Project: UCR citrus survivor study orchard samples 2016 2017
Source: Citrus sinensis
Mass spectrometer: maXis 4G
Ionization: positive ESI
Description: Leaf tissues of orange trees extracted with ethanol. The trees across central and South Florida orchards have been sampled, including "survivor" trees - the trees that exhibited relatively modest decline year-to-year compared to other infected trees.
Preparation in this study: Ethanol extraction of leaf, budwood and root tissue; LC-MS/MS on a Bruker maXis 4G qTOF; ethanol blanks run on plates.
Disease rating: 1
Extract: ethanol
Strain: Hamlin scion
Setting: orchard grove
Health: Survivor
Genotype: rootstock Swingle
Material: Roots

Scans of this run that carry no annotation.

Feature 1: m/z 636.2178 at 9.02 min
(156.015 73),(190.059 66),(200.106 58),(233.116 64),(311.256 79),(324.083 999),(325.088 126),(326.138 66),(335.125 899),(336.135 141),(338.102 94),(590.792 58),(634.245 58),(636.221 443)

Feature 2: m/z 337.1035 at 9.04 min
(85.103 70),(123.111 87),(133.038 75),(138.033 70),(155.085 72),(211.146 87),(239.989 100),(259.184 80),(265.178 82),(279.185 87),(313.146 67),(327.131 72),(335.257 165),(337.105 999)

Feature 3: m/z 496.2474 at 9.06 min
(168.084 140),(172.092 145),(183.083 213),(196.115 302),(215.036 315),(235.137 204),(250.156 259),(252.175 778),(256.947 153),(257.081 995),(258.084 446),(259.086 204),(313.149 999),(496.247 905)

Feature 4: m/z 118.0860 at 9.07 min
(76.936 116),(118.086 999)

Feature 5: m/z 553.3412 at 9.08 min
(115.961 33),(172.961 33),(181.087 33),(183.106 50),(196.111 230),(197.118 55),(250.160 73),(252.175 999),(253.177 138),(268.159 39),(310.105 40),(471.113 32),(529.077 33),(553.342 58)

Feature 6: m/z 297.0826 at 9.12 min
(130.125 106),(133.973 127),(137.082 91),(151.153 123),(225.045 91),(232.930 113),(248.984 176),(256.263 999),(257.273 123),(266.997 204),(267.998 98),(273.968 116),(281.052 144),(284.045 106)

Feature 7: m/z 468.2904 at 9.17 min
(162.135 82),(168.082 103),(180.087 101),(181.090 104),(183.103 90),(196.112 290),(252.176 999),(253.179 136),(308.173 97),(318.219 81),(412.224 233),(413.234 134),(466.332 114),(468.290 716)

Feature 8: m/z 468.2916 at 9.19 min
(134.060 177),(186.946 196),(196.112 490),(232.160 143),(250.154 287),(252.177 999),(308.174 275),(310.132 143),(412.218 215),(425.177 155),(430.212 147),(450.287 158),(466.273 339),(468.290 927)

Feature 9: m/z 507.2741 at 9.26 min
(121.102 253),(125.082 147),(147.114 158),(161.126 164),(203.032 233),(215.030 141),(250.163 164),(255.065 216),(255.233 273),(271.060 184),(271.096 138),(327.127 135),(483.177 132),(507.277 999)

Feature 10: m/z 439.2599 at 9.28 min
(215.038 93),(271.096 89),(294.332 98),(297.111 120),(313.143 229),(327.319 102),(332.120 345),(334.113 82),(341.121 999),(341.848 104),(342.132 168),(350.132 384),(359.115 80),(381.214 95)

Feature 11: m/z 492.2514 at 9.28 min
(121.033 90),(181.089 95),(196.113 119),(203.036 80),(220.111 89),(234.129 174),(235.140 58),(250.160 999),(251.162 346),(313.144 187),(314.144 95),(370.140 60),(371.154 102),(421.385 60)

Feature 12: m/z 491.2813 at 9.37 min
(161.130 74),(168.083 103),(173.057 102),(234.127 216),(235.137 198),(236.148 84),(250.159 971),(251.159 335),(257.082 233),(271.100 193),(288.019 65),(313.142 999),(314.149 207),(420.240 81)

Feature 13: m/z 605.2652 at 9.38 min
(234.130 95),(249.146 56),(250.156 67),(294.074 42),(310.106 343),(311.114 55),(338.102 752),(339.108 190),(340.114 190),(547.217 46),(587.169 43),(587.252 431),(588.259 185),(605.266 999)

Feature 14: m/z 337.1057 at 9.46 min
(105.070 112),(185.052 94),(191.039 134),(211.146 103),(241.051 103),(243.085 161),(256.122 138),(265.076 120),(268.078 103),(269.837 94),(284.102 103),(330.883 125),(335.122 178),(337.103 999)

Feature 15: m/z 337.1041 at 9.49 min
(112.069 100),(137.079 81),(161.134 129),(168.077 63),(230.047 81),(234.880 77),(250.175 111),(277.086 114),(295.152 70),(298.912 81),(337.103 999)

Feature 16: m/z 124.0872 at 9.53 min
(123.034 68),(123.094 102),(124.032 55),(124.085 999)

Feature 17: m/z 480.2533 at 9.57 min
(168.082 81),(181.086 173),(184.112 101),(196.113 333),(197.118 140),(213.056 144),(252.176 999),(253.177 184),(302.074 82),(318.218 106),(356.130 74),(424.191 434),(425.195 254),(480.250 402)

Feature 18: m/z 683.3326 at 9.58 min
(200.103 149),(245.077 140),(258.077 140),(289.121 126),(313.148 999),(314.145 140),(389.096 166),(470.340 140),(472.243 126),(482.293 149),(663.022 130),(667.004 126),(681.481 149),(683.339 536)

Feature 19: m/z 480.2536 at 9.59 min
(168.079 78),(181.089 163),(182.097 120),(184.110 101),(196.113 310),(197.114 138),(213.053 125),(252.175 999),(253.177 177),(318.224 99),(368.130 81),(424.189 482),(425.196 97),(480.254 561)

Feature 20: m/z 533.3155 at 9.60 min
(194.098 33),(196.113 24),(220.111 87),(234.126 108),(235.135 154),(236.136 25),(250.158 999),(251.162 153),(445.272 26),(533.317 27)

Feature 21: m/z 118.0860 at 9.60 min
(76.933 125),(118.086 999)

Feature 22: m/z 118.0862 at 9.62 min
(76.933 40),(94.940 36),(114.980 25),(118.084 999)

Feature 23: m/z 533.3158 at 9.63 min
(194.097 21),(220.113 55),(221.116 20),(234.127 109),(235.135 115),(250.159 999),(251.163 207),(445.263 29),(533.312 40)

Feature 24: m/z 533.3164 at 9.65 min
(195.102 23),(220.112 113),(221.120 30),(234.129 119),(235.135 141),(250.159 999),(251.163 174),(252.174 23),(445.264 26),(533.309 36)

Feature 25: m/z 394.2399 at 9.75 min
(112.995 85),(121.027 999),(121.047 59),(122.034 189),(124.987 73),(251.167 57),(255.152 66),(282.083 66),(291.363 61),(326.155 66),(326.181 104),(337.088 57),(357.821 61),(394.237 104)

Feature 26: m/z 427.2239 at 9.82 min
(169.042 51),(204.075 51),(251.071 68),(265.091 71),(271.094 54),(297.114 46),(301.259 83),(325.148 87),(364.806 49),(378.950 51),(381.209 618),(382.208 224),(417.151 60),(427.222 999)

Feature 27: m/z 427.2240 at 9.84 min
(107.049 73),(241.090 75),(264.175 88),(272.145 69),(290.185 66),(297.104 66),(325.149 144),(326.136 84),(339.155 135),(349.297 69),(381.206 744),(382.210 268),(396.153 71),(427.223 999)

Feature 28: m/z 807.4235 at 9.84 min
(189.055 35),(381.207 100),(403.189 478),(404.193 112),(405.194 25),(405.231 21),(427.158 33),(427.225 999),(428.230 249),(429.231 46),(807.424 25)

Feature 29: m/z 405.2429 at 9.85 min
(95.086 97),(121.100 151),(131.050 90),(163.147 161),(189.055 764),(190.059 111),(203.072 196),(229.088 127),(255.102 540),(269.118 256),(281.120 190),(309.152 115),(403.188 999),(405.240 347)

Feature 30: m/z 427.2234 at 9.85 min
(196.110 67),(241.063 70),(256.108 63),(261.100 63),(283.050 65),(284.055 76),(298.071 59),(325.142 114),(339.108 82),(339.151 122),(381.207 908),(382.210 506),(395.158 67),(427.224 999)

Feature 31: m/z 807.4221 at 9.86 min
(193.102 44),(250.173 29),(381.208 67),(382.202 64),(396.915 27),(403.186 423),(404.192 57),(405.195 29),(427.130 34),(427.158 36),(427.224 999),(428.231 272),(444.219 35),(765.878 34)

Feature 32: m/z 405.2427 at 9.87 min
(163.147 208),(187.078 78),(189.051 382),(203.071 72),(215.074 85),(255.100 460),(257.721 82),(269.116 139),(281.116 106),(295.135 72),(297.151 91),(322.982 93),(403.186 999),(405.241 272)

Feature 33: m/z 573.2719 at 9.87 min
(86.095 176),(234.132 74),(235.137 148),(236.139 55),(250.160 999),(251.159 138),(294.079 57),(308.093 65),(324.122 83),(340.260 54),(381.205 70),(382.207 83),(518.861 76),(520.368 84)

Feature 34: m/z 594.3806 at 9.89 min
(297.686 31),(337.105 49),(345.721 26),(363.715 26),(403.179 31),(410.738 33),(424.757 58),(450.818 27),(489.016 31),(524.328 30),(533.256 31),(550.392 27),(580.382 56),(594.381 999)

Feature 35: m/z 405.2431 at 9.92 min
(131.049 237),(159.046 103),(163.147 276),(175.039 128),(189.054 999),(190.060 141),(203.069 272),(229.085 153),(243.104 344),(255.101 839),(269.117 670),(281.117 171),(283.133 113),(405.242 356)

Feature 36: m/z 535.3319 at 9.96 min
(168.081 28),(181.088 82),(182.096 29),(184.111 32),(196.112 208),(197.116 32),(252.175 999),(253.179 169),(447.280 34),(535.333 47)

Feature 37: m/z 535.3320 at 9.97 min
(181.089 71),(182.095 27),(196.112 101),(252.175 999),(253.179 183),(447.279 27),(535.329 72)

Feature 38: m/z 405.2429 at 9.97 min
(131.050 142),(161.134 103),(163.150 182),(187.035 97),(189.055 999),(201.056 83),(203.069 154),(255.103 625),(256.101 96),(269.118 413),(270.121 121),(281.119 132),(283.129 88),(405.240 263)

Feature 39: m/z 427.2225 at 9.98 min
(101.070 187),(113.034 85),(121.104 97),(158.155 178),(165.093 81),(250.162 100),(294.178 91),(308.055 85),(321.055 81),(335.179 112),(341.025 85),(357.124 94),(386.139 78),(427.226 999)

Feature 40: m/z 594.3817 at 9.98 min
(199.148 98),(243.178 95),(245.075 126),(337.099 126),(367.223 208),(379.165 104),(381.213 202),(410.755 141),(417.225 92),(519.235 92),(555.295 92),(573.169 104),(590.356 113),(594.379 999)

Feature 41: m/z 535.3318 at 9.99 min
(168.083 36),(180.083 28),(181.088 79),(196.112 190),(235.139 35),(237.151 34),(250.160 118),(251.168 33),(252.175 999),(253.177 184),(313.144 45),(447.280 33),(533.317 82),(535.332 138)

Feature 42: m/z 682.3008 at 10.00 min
(166.057 71),(191.145 86),(203.072 105),(229.089 77),(257.077 82),(313.140 127),(314.149 75),(354.103 116),(427.242 73),(438.193 80),(572.239 88),(638.305 80),(679.495 133),(682.304 999)

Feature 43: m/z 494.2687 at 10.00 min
(181.088 147),(182.092 181),(196.111 196),(210.134 166),(213.063 127),(252.173 999),(253.175 235),(262.100 127),(311.086 132),(345.243 132),(356.132 127),(357.119 157),(359.881 127),(445.731 127)

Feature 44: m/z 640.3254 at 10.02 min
(121.030 290),(150.057 90),(166.047 999),(175.034 122),(176.037 107),(187.035 87),(203.071 848),(233.861 107),(328.186 180),(329.208 125),(379.263 96),(396.256 568),(539.771 90),(640.333 686)

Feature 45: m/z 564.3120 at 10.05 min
(83.085 56),(168.084 53),(196.068 59),(208.116 66),(231.065 80),(257.079 108),(271.098 135),(287.129 129),(313.143 999),(314.149 183),(452.187 61),(454.244 158),(495.245 89),(564.314 459)

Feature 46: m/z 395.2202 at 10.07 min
(105.071 202),(125.986 178),(174.987 313),(175.014 186),(181.050 186),(189.008 170),(331.182 392),(331.215 226),(349.183 416),(351.194 186),(354.196 238),(367.199 555),(369.203 274),(372.203 999)

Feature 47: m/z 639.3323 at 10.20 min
(121.029 999),(131.047 129),(147.116 136),(181.083 191),(189.055 440),(196.115 168),(229.090 204),(243.105 327),(284.159 213),(311.167 155),(349.121 158),(535.263 126),(621.123 175),(621.322 340)

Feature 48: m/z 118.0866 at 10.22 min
(116.945 58),(116.973 138),(117.074 35),(117.959 177),(118.030 40),(118.051 47),(118.087 999)

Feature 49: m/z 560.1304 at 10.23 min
(193.109 134),(224.061 171),(225.061 202),(227.040 140),(294.959 103),(300.056 103),(359.072 109),(372.104 112),(373.107 184),(374.097 324),(375.095 103),(378.287 268),(552.751 124),(560.134 999)

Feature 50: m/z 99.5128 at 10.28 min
(87.007 571),(88.023 345),(90.949 309),(97.011 999),(98.004 309)

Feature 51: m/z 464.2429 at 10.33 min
(270.073 53),(281.066 48),(296.096 80),(297.085 59),(298.072 116),(299.078 186),(300.084 64),(302.099 48),(314.101 474),(315.112 52),(324.087 45),(331.008 55),(340.115 171),(464.243 999)

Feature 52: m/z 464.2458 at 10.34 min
(170.015 88),(209.891 61),(225.048 61),(244.129 61),(296.099 74),(312.080 55),(314.103 276),(325.085 72),(335.127 61),(340.118 72),(341.119 59),(394.000 74),(420.659 106),(464.243 999)

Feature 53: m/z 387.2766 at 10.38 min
(81.069 231),(85.103 226),(95.084 359),(137.136 167),(189.004 285),(191.021 251),(192.999 172),(238.025 217),(254.147 340),(267.268 325),(341.304 507),(346.196 246),(385.306 187),(387.278 999)

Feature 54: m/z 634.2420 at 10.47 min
(210.063 119),(267.053 162),(307.123 119),(313.145 106),(322.108 103),(340.113 106),(483.351 98),(523.210 101),(550.148 321),(551.146 127),(565.177 580),(566.178 490),(567.175 209),(634.240 999)

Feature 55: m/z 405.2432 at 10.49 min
(104.133 20),(189.053 20),(199.075 18),(211.074 51),(213.056 52),(227.071 75),(228.079 21),(241.090 18),(243.103 680),(244.105 73),(281.113 22),(375.224 20),(382.888 18),(405.245 999)

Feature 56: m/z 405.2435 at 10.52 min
(172.091 11),(183.080 12),(197.059 26),(199.077 17),(211.076 24),(213.054 24),(227.070 58),(228.077 20),(229.080 19),(243.102 234),(244.101 42),(343.177 11),(373.206 13),(405.243 999)

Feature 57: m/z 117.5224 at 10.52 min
(76.933 999),(94.943 318)

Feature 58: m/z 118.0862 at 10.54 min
(76.932 37),(118.085 999)

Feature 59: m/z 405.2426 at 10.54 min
(107.964 43),(168.086 46),(185.055 48),(215.071 57),(227.075 88),(228.079 52),(229.031 52),(233.097 62),(243.101 112),(268.915 51),(269.795 43),(322.087 54),(403.185 123),(405.244 999)

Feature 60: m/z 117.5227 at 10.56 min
(94.943 999)

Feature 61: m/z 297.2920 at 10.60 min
(98.104 25),(154.160 31),(175.040 70),(184.886 24),(210.883 44),(233.901 26),(238.250 45),(251.915 30),(254.279 35),(256.265 999),(257.266 242),(276.947 24),(276.983 30),(295.299 29)

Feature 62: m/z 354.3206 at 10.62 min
(85.046 106),(94.040 114),(101.098 95),(115.964 106),(121.069 95),(155.182 122),(182.124 122),(240.953 114),(251.165 106),(313.289 137),(331.304 456),(348.837 152),(349.315 133),(354.318 999)

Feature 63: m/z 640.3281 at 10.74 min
(121.030 112),(166.050 966),(175.039 91),(181.092 146),(196.111 108),(203.070 376),(206.153 80),(238.160 100),(266.153 246),(284.162 104),(328.194 105),(396.253 567),(397.257 140),(640.327 999)

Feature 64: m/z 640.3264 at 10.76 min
(121.025 69),(150.055 229),(166.050 642),(175.036 148),(181.090 76),(187.041 107),(203.071 527),(234.114 209),(266.155 75),(284.173 54),(328.187 274),(396.254 492),(397.258 148),(640.329 999)

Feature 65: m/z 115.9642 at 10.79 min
(74.936 323),(115.963 999)

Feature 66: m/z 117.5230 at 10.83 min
(74.941 999),(76.935 447)

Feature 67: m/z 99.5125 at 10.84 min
(74.937 44),(79.991 78),(88.005 78),(89.003 180),(97.010 999)

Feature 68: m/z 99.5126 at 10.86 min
(88.006 290),(97.008 999),(98.006 316)

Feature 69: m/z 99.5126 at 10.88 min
(74.938 274),(97.013 999),(97.096 178),(98.008 493)

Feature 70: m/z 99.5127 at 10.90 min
(82.065 178),(88.004 161),(97.011 999),(98.007 237)

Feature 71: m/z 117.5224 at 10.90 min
(94.944 999)

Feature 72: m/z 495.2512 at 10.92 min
(206.179 19),(250.156 22),(295.126 17),(335.042 21),(335.126 458),(336.129 113),(337.120 22),(353.133 31),(373.735 19),(432.949 18),(447.719 34),(448.750 20),(493.389 26),(495.250 999)

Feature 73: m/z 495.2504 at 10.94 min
(84.960 44),(157.119 45),(173.142 70),(185.882 49),(187.075 50),(300.845 45),(322.050 45),(335.082 55),(335.124 294),(336.132 113),(355.986 47),(483.286 50),(484.289 52),(495.252 999)

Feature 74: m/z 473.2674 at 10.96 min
(160.124 71),(195.095 69),(198.931 74),(249.158 71),(255.063 115),(257.079 181),(271.098 110),(289.884 77),(294.151 77),(313.142 999),(314.144 255),(468.974 77),(471.248 211),(473.270 653)

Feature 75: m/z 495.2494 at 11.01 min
(228.895 25),(254.720 39),(284.816 27),(306.916 30),(324.818 35),(335.127 576),(336.129 119),(346.286 30),(375.809 26),(387.688 28),(428.661 29),(450.284 29),(477.839 37),(495.254 999)

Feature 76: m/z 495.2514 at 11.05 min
(129.056 24),(184.892 25),(296.874 32),(321.844 26),(335.126 242),(336.129 95),(337.133 40),(353.135 67),(388.742 24),(395.833 24),(428.166 24),(437.385 27),(493.247 25),(495.251 999)

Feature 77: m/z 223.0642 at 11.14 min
(115.954 123),(143.961 99),(151.028 85),(159.942 90),(164.120 114),(177.952 99),(191.002 142),(200.938 99),(200.966 189),(201.973 114),(207.178 71),(209.016 208),(223.067 999)

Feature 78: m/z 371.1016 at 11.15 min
(91.057 264),(116.971 107),(158.999 125),(161.129 107),(177.164 99),(268.977 103),(283.017 103),(285.010 439),(286.010 242),(303.019 193),(339.880 143),(355.073 999),(356.064 372),(371.102 381)

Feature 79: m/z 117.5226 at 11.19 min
(92.946 915),(95.003 999)

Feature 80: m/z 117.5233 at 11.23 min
(76.932 999),(94.937 792),(97.946 379),(112.957 861)

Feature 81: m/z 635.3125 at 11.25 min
(196.109 85),(250.162 69),(252.174 340),(253.177 96),(310.071 89),(310.107 626),(311.110 88),(338.102 919),(339.103 141),(340.111 82),(533.219 54),(589.272 714),(590.280 244),(635.314 999)

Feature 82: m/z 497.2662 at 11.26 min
(155.082 14),(170.961 15),(218.089 14),(234.128 21),(235.138 24),(250.158 199),(322.109 15),(322.226 16),(335.258 15),(360.256 16),(373.164 17),(460.653 17),(471.666 16),(497.265 999)

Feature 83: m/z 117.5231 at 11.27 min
(113.940 999)

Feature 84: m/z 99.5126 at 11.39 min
(84.000 223),(88.006 368),(97.008 999),(98.010 230)

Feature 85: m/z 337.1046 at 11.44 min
(97.106 85),(139.113 85),(143.963 70),(197.105 45),(201.876 82),(202.088 76),(203.026 94),(222.864 42),(298.862 94),(311.875 58),(322.091 70),(335.111 48),(335.301 58),(337.106 999)

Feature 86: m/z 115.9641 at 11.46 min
(92.948 359),(115.964 999)

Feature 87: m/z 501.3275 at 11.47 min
(143.104 22),(157.017 20),(184.884 33),(190.901 21),(220.116 70),(229.057 24),(234.125 47),(235.135 125),(240.291 26),(250.160 999),(251.162 120),(318.218 48),(417.241 28),(501.322 26)

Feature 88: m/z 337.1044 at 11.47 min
(85.102 101),(94.082 94),(114.090 108),(153.130 70),(162.906 98),(198.186 98),(207.087 84),(225.047 77),(277.100 80),(282.066 73),(285.308 119),(311.007 73),(321.318 126),(337.102 999)

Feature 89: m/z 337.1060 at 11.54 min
(122.091 118),(128.106 140),(194.163 79),(213.091 110),(251.916 75),(253.883 118),(288.875 79),(289.983 79),(298.910 92),(308.095 88),(309.125 153),(321.319 92),(335.176 114),(337.110 999)

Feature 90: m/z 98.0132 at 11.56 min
(88.003 999)

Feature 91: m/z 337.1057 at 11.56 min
(137.131 56),(172.050 109),(180.870 69),(187.193 132),(188.064 76),(188.908 103),(195.000 56),(196.181 89),(196.866 69),(270.845 60),(315.842 56),(335.240 50),(337.102 999)
